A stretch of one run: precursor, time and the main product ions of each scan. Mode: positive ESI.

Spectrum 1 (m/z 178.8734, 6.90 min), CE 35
idx | m/z (Th) | Abund
:-: | :-: | :-:
1 | 62.066 | 405
2 | 63.923 | 450
3 | 74.014 | 420
4 | 88.022 | 999
5 | 122.909 | 439
6 | 123.969 | 406
7 | 134.862 | 421
8 | 149.973 | 438
9 | 149.992 | 606
10 | 150.001 | 679
11 | 150.010 | 538
12 | 178.874 | 512

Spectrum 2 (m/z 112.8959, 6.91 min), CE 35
idx | m/z (Th) | Abund
:-: | :-: | :-:
1 | 88.918 | 213
2 | 112.896 | 999

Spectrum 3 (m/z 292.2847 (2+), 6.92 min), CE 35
idx | m/z (Th) | Abund
:-: | :-: | :-:
1 | 57.034 | 20
2 | 57.070 | 391
3 | 59.050 | 999
4 | 69.070 | 38
5 | 71.086 | 523
6 | 83.086 | 19
7 | 85.102 | 494
8 | 99.117 | 40
9 | 117.091 | 201
10 | 135.102 | 174
11 | 141.164 | 40
12 | 160.902 | 18
13 | 176.876 | 26
14 | 275.259 | 50

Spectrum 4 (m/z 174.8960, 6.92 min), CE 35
idx | m/z (Th) | Abund
:-: | :-: | :-:
1 | 51.942 | 112
2 | 64.985 | 111
3 | 70.065 | 146
4 | 100.076 | 999

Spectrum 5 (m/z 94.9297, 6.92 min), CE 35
idx | m/z (Th) | Abund
:-: | :-: | :-:
1 | 50.073 | 245
2 | 53.998 | 387
3 | 67.054 | 211
4 | 94.930 | 999

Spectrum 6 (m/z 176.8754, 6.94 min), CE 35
idx | m/z (Th) | Abund
:-: | :-: | :-:
1 | 51.076 | 71
2 | 111.079 | 107
3 | 113.024 | 62
4 | 176.876 | 999

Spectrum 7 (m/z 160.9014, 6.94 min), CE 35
idx | m/z (Th) | Abund
:-: | :-: | :-:
1 | 55.996 | 216
2 | 75.091 | 231
3 | 147.104 | 225
4 | 160.902 | 999

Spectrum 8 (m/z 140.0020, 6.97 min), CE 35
idx | m/z (Th) | Abund
:-: | :-: | :-:
1 | 52.222 | 393
2 | 55.331 | 396
3 | 61.497 | 387
4 | 69.034 | 999
5 | 69.726 | 400
6 | 70.965 | 405
7 | 73.336 | 380
8 | 95.161 | 366
9 | 99.574 | 441

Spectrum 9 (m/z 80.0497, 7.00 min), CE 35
idx | m/z (Th) | Abund
:-: | :-: | :-:
1 | 53.039 | 68
2 | 80.050 | 999

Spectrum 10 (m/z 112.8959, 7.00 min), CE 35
idx | m/z (Th) | Abund
:-: | :-: | :-:
1 | 55.965 | 279
2 | 84.875 | 262
3 | 112.896 | 999

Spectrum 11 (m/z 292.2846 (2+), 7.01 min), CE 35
idx | m/z (Th) | Abund
:-: | :-: | :-:
1 | 57.034 | 33
2 | 57.070 | 431
3 | 59.050 | 999
4 | 69.070 | 31
5 | 71.086 | 518
6 | 83.086 | 40
7 | 85.102 | 512
8 | 99.117 | 36
9 | 117.092 | 218
10 | 135.102 | 180
11 | 141.164 | 33
12 | 173.536 | 55
13 | 176.876 | 31
14 | 275.259 | 56

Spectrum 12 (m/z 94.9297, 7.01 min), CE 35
idx | m/z (Th) | Abund
:-: | :-: | :-:
1 | 53.998 | 331
2 | 64.904 | 215
3 | 74.026 | 186
4 | 88.004 | 184
5 | 94.930 | 999

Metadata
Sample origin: Vibrio cholerae
Acquired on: Thermo Fusion Orbitrap
Method: hilic pos
Material: bacterial cells
Strain: N16961 background
Genotype: wild type
Sample: sample source: Bacterial origin
Dataset: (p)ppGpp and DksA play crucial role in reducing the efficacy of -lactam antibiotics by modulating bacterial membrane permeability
